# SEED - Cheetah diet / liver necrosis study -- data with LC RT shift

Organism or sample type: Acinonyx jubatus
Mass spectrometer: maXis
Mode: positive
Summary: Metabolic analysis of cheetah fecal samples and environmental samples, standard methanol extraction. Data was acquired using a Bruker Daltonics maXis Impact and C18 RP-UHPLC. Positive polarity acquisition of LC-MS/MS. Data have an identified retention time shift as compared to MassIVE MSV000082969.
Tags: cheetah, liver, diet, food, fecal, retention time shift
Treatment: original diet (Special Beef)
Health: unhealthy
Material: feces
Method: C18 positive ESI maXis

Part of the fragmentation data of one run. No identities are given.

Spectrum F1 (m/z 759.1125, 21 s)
mz,intensity
121.0646,30
122.0678,1
138.0906,14
540.0082,3
622.0284,100
623.0324,17
624.0328,2

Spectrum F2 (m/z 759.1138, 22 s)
mz,intensity
121.0644,33
122.0677,6
138.0902,16
139.0944,2
477.9887,1
540.0026,3
622.0283,100
623.0312,11
624.0322,3

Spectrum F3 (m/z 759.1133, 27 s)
mz,intensity
121.0640,37
122.0675,4
138.0908,15
540.0057,3
622.0289,100
623.0327,16
624.0338,2

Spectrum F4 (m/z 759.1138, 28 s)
mz,intensity
121.0641,39
122.0679,4
138.0909,16
139.0943,2
477.9938,1
540.0065,3
622.0297,100
623.0315,14
624.0415,2

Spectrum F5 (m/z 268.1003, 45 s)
mz,intensity
84.9635,4
110.0707,4
118.9404,4
121.0644,13
136.0610,24
137.0453,100
138.0456,10
152.0542,7
164.9985,4
179.0438,12
197.0550,10
198.9770,4
201.0054,4
208.9784,4
216.9856,6
252.1222,6

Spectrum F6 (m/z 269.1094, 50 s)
mz,intensity
110.0324,4
121.0642,21
136.0607,33
137.0452,100
138.0514,6
165.0534,4
165.9913,4
179.0453,3

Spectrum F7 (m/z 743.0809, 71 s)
mz,intensity
122.0555,18
123.0595,5
644.0115,100
645.0128,13

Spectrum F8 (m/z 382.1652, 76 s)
mz,intensity
84.9589,8
110.0731,3
138.0219,8
156.0344,10
174.0401,5
184.0283,91
185.0299,10
192.0583,4
202.0382,100
203.0409,6
220.0482,27
221.0537,2
222.0433,2
255.1049,4
283.0955,17

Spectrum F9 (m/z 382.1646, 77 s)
mz,intensity
84.9594,10
138.0220,5
139.0270,2
153.0998,2
156.0325,13
174.0457,6
183.9868,2
184.0273,100
185.0294,5
192.0499,2
202.0388,83
203.0411,7
220.0488,28
221.0512,3
237.0933,2
238.0543,2
255.1035,2
283.0955,20
284.0968,2
301.1051,4

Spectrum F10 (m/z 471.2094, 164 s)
mz,intensity
84.0448,3
128.0698,9
132.0645,14
149.0705,5
155.0813,4
161.0688,6
166.0496,11
167.0794,4
173.0914,7
181.0945,3
183.0737,4
195.0757,76
196.0800,6
203.1010,3
223.0709,100
224.0735,19
228.1325,3
232.1440,7
237.1215,5
252.1287,4
294.1447,13
322.1364,6

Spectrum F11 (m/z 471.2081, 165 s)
mz,intensity
86.0598,4
122.0591,6
128.0701,5
132.0642,18
156.0777,3
161.0723,4
173.0939,5
195.0758,76
196.0830,4
209.1278,4
213.0900,5
223.0717,100
224.0725,17
232.1412,6
237.1261,7
252.1389,4
260.1414,3
267.1096,4
276.1364,4
294.1459,13
295.1497,3
322.1363,10
323.1441,3

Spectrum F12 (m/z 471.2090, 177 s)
mz,intensity
84.0805,2
86.0600,4
86.0958,2
110.0704,3
115.0860,2
128.0696,2
129.1027,2
132.0637,12
133.0728,2
136.0755,3
143.0794,2
143.1168,2
144.0800,2
147.0757,3
155.0817,6
156.0781,3
161.0708,2
166.0479,2
171.1145,4
173.0902,4
179.1134,2
187.1063,2
195.0759,57
196.0796,5
201.1209,2
213.0873,2
214.1165,2
223.0705,100
224.0747,10
232.1491,4
244.1707,2
294.1433,7
295.1452,2
322.1384,9
323.1410,3
343.1990,3

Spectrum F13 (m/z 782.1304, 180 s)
mz,intensity
117.0706,4
138.0539,5
143.0717,6
144.0803,100
145.0840,16
155.0815,4
161.1073,28
169.0938,8
187.1055,5
223.0775,4
231.1349,7
285.1537,5
622.0259,26

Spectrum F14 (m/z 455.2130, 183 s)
mz,intensity
70.0654,3
72.0813,2
86.0598,2
86.0963,2
110.0700,1
116.0701,10
121.0759,1
122.0602,3
128.0692,2
129.1007,4
132.0637,5
133.0741,3
136.0762,3
155.0811,2
161.0715,2
166.0532,3
167.0821,2
169.0956,2
173.0911,4
174.0941,1
177.0670,1
179.0793,1
185.0915,2
195.0752,78
196.0787,8
209.1259,2
213.0859,5
223.0703,100
224.0735,16
232.1405,3
237.1246,5
241.0819,2
276.1309,2
294.1434,8
295.1466,2
322.1390,5

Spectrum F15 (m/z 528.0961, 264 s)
mz,intensity
148.0034,3
185.1623,1
199.1068,1
200.1371,1
205.0997,1
255.0649,35
256.0686,8
274.0380,64
275.0437,10
276.0379,1
277.0460,100
278.0485,13
279.0539,1
283.0420,42
284.0499,5
292.0464,1
293.0116,7
295.0561,2
311.0227,13
312.0270,2
329.0322,12
330.0392,1
331.0521,1
347.0500,2

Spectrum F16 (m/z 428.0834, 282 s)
mz,intensity
95.0492,5
107.0468,10
123.0431,51
151.0380,20
153.0177,10
164.0614,4
179.0340,31
180.0365,7
189.1078,5
210.9882,6
225.0540,4
227.0696,11
245.0835,6
255.0629,25
256.0654,5
273.0738,100
274.0757,16
311.0193,57
312.0267,19
314.0096,4
329.0314,52
330.0406,22
347.0434,82
348.0446,11
358.9858,8
363.0149,8
364.0234,6
365.0537,82
366.0585,14
385.0397,4
390.1693,5

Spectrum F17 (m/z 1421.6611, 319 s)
mz,intensity
109.0280,32
127.0390,10
129.0545,5
139.0385,7
141.0184,4
147.0648,3
149.1319,3
159.0271,3
163.0577,2
169.0489,100
170.0518,11
171.0542,2
177.1620,2
189.1614,2
201.1618,4
203.1796,2
211.0580,10
212.0625,2
215.1791,2
245.1932,2
271.0798,21
272.0822,2
287.0710,2
331.1016,76
332.1061,12
333.1055,2
381.3127,3
421.3455,14
422.3522,7
439.3560,22
440.3636,6
457.3656,19
458.3729,9
597.3792,3
615.3914,5
616.3929,3

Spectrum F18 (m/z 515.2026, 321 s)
mz,intensity
95.0861,2
142.9380,65
143.9401,3
144.9337,3
160.9477,3
395.1983,4
395.2531,100
396.2573,30
397.2623,5
399.2188,3
417.2355,10
418.2405,2
435.2493,15
436.2535,4

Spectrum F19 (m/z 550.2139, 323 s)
mz,intensity
123.1161,2
161.1368,3
184.0713,4
393.2130,2
395.2256,4
411.2206,49
412.2244,13
413.2255,4
414.2482,2
429.2325,40
430.2349,11
431.2348,7
445.2138,2
447.2408,69
448.2458,24
449.2429,4
451.2396,2
453.0522,2
465.2545,5
491.1795,2
493.1921,2
509.1859,47
510.1907,10
511.1947,8
527.1971,100
528.2021,34
529.2014,12
530.2031,4
531.3162,2
545.2112,25
546.2117,5
547.1356,3
547.2083,3
547.3198,4
547.3684,4
548.3330,2

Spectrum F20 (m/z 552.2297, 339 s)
mz,intensity
135.1174,2
147.1147,3
149.1324,3
154.9323,2
163.1474,4
201.1666,2
215.1781,4
233.0814,2
349.0646,3
357.2809,8
358.2799,2
395.2254,70
396.2295,18
397.2274,3
403.1142,2
413.2359,100
414.2386,23
415.2433,4
417.1296,3
417.2244,2
431.2450,37
432.2497,7
449.2549,8
493.1920,95
494.1966,28
495.1974,7
511.2031,100
512.2064,25
513.2025,8
514.2063,3
529.2146,75
530.2170,25
531.2143,7
547.2238,18
548.2274,4
549.2227,2

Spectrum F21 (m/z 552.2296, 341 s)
mz,intensity
107.0851,3
135.1172,3
147.1169,4
175.1461,3
180.1016,20
215.1794,4
303.1684,6
329.1161,11
347.1255,14
348.1294,4
357.2762,6
358.2864,3
365.1372,6
395.2250,82
396.2276,21
397.2308,3
399.1176,3
413.2364,99
414.2421,23
417.1274,3
427.0836,7
431.2471,28
432.2529,10
445.0991,5
449.2568,10
493.1938,80
494.1969,25
495.1890,5
511.2039,100
512.2054,28
513.2079,8
529.2129,76
530.2162,23
531.2102,5
547.2251,17
548.2268,5

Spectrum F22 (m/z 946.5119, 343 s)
mz,intensity
135.1143,1
149.1367,1
163.1458,1
169.1207,2
175.1485,1
181.1267,1
189.1645,1
215.1792,2
229.1960,1
237.1826,1
243.2123,2
257.2261,1
321.2585,2
339.2681,11
340.2720,4
357.2793,100
358.2835,32
359.2902,5
375.2903,5
376.2910,3
397.2674,1
423.3674,2
424.3667,2
441.3726,3
615.3160,1
767.5883,1

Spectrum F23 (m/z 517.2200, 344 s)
mz,intensity
135.1158,7
142.9383,100
180.0999,8
303.1675,7
395.2245,11
397.2718,6
398.2750,6
413.2410,8
417.0561,6
429.2361,15
431.2476,12
435.2436,7
447.2408,7
449.2592,8
450.2637,8
455.3502,6
465.2537,15
467.2689,11
477.2469,6
514.3584,34
515.3574,6

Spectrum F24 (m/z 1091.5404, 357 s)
mz,intensity
85.0297,2
145.0497,2
357.2746,3
415.2799,3
445.1317,3
507.1322,19
508.1423,4
823.5356,4
843.0220,2
963.4678,3
981.4683,2
1091.5450,100

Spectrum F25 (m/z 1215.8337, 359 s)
mz,intensity
413.2388,2
431.2462,3
437.2639,1
449.2560,2
805.5280,7
806.5345,3
807.5327,1
823.5394,100
824.4330,1
824.5423,52
825.5438,15
826.5503,3
827.5334,2
841.5535,10
842.5518,6
843.5554,1
1215.8309,6

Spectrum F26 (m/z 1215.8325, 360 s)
mz,intensity
805.5292,3
806.5343,1
823.5397,100
824.5428,51
825.5455,14
826.5451,3
827.5325,1
1215.8319,2

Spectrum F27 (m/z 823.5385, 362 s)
mz,intensity
355.2630,7
373.2727,6
411.2357,3
413.2614,9
429.2353,28
430.2375,15
431.2455,20
432.2479,4
433.2476,3
435.2506,18
436.2475,7
447.2417,23
448.2441,6
449.2559,20
450.2560,6
465.2548,22
466.2577,12
467.2638,11
468.2700,5
608.3568,3
624.3685,19
624.8712,14
625.3725,16
625.8703,9
626.3738,11
626.8950,4
627.3840,4
632.3600,4
787.5160,5
803.5162,4
805.5236,13
806.5346,6
819.5016,9
820.5140,9
821.5208,100
823.5371,74

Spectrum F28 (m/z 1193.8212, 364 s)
mz,intensity
413.2658,100
414.2687,28
415.2740,3
431.2758,3
432.2777,1
803.5410,12
804.5473,7
805.5490,2

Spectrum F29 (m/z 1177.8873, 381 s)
mz,intensity
195.1375,1
215.1792,1
243.2103,1
321.2576,1
339.2683,10
340.2716,2
357.2791,100
357.8153,1
358.2823,41
359.2854,5
375.2892,27
376.2925,7
393.2994,3
767.5827,4
768.5864,2
785.5930,22
786.5964,12
787.5999,3

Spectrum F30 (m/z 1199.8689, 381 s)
mz,intensity
357.2793,2
415.2822,100
416.2857,26
417.2892,4
433.2928,12
434.2963,3
608.4208,1
608.9220,1
807.5751,17
808.5790,9
809.5812,3

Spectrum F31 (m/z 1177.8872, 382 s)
mz,intensity
195.1372,1
215.1794,1
243.2104,1
321.2578,1
339.2684,8
340.2718,2
357.2790,100
358.2821,33
359.2852,4
375.2892,21
376.2928,6
393.3000,2
767.5825,3
768.5862,2
785.5932,15
786.5966,8
787.6006,2

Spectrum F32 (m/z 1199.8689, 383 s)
mz,intensity
357.2778,2
413.2663,7
414.2697,2
415.2821,100
416.2855,26
417.2883,4
433.2926,12
434.2960,3
608.4180,2
608.9218,1
807.5751,16
808.5779,9
809.5818,2

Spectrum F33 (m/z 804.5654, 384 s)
mz,intensity
355.2610,2
356.2654,1
357.2789,19
358.2814,5
373.2745,1
409.3128,1
410.2574,2
411.2637,3
411.7639,1
413.2664,100
414.2693,27
415.2818,79
416.2851,13
417.2870,2
429.2318,1
431.2498,1
433.2916,9
434.2944,2
447.2443,3
608.4192,1
608.9235,1

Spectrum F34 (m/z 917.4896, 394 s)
mz,intensity
425.1847,5
917.4926,100

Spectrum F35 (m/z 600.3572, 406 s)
mz,intensity
145.0493,1
201.1660,1
498.3703,2
523.3138,1
541.3090,1
559.3298,32
560.3321,9
561.3410,3
576.8656,1
577.2173,1
577.3417,100
577.6977,1
578.3452,36
579.3444,6
580.3694,2
581.3300,2
595.2335,1
595.3514,44
596.3553,16
597.3654,3

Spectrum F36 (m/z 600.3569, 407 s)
mz,intensity
311.1910,2
498.3560,3
541.3199,2
559.3318,27
560.3358,8
561.3326,1
577.3411,100
578.3458,42
579.3578,8
580.3373,2
595.3527,32
596.3559,15
597.3647,3

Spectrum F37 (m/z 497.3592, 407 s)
mz,intensity
95.0847,6
107.0843,4
109.0991,7
111.0787,5
121.1024,11
135.1171,9
137.1320,3
149.1318,9
159.1182,10
161.1330,4
173.1311,8
177.1625,8
184.0713,9
185.1366,4
187.1467,4
189.1636,7
191.1704,4
193.1586,5
201.1595,4
203.1766,10
213.1652,5
216.1840,4
227.1786,7
233.1872,4
381.3134,4
421.3430,7
437.2063,4
439.3621,5
457.3666,9
497.3595,100

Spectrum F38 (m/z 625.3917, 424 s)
mz,intensity
125.9902,1
269.9342,1
289.9435,1
290.9279,1
331.9521,2
351.9604,1
353.9567,1
393.9716,3
413.9764,3
415.9707,2
455.9848,3
475.9937,3
477.9865,5
540.0057,14
541.0115,3
558.0179,5
622.0295,100
623.0316,24
625.3880,3

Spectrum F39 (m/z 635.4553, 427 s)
mz,intensity
225.0814,2
243.0900,6
261.0992,5
319.1941,7
320.1963,2
337.2045,75
338.2110,10
339.2094,2
341.1910,2
343.2238,2
355.2152,100
356.2180,22
357.2201,2
373.2248,9
374.2322,3
635.4595,11

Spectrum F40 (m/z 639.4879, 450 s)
mz,intensity
283.2689,2
321.2118,20
322.2125,4
339.2217,87
340.2249,23
341.2293,2
345.2292,2
357.2322,100
358.2356,15
359.2377,4
361.2176,3
375.1928,2
375.2441,31
376.2456,10
639.4842,29
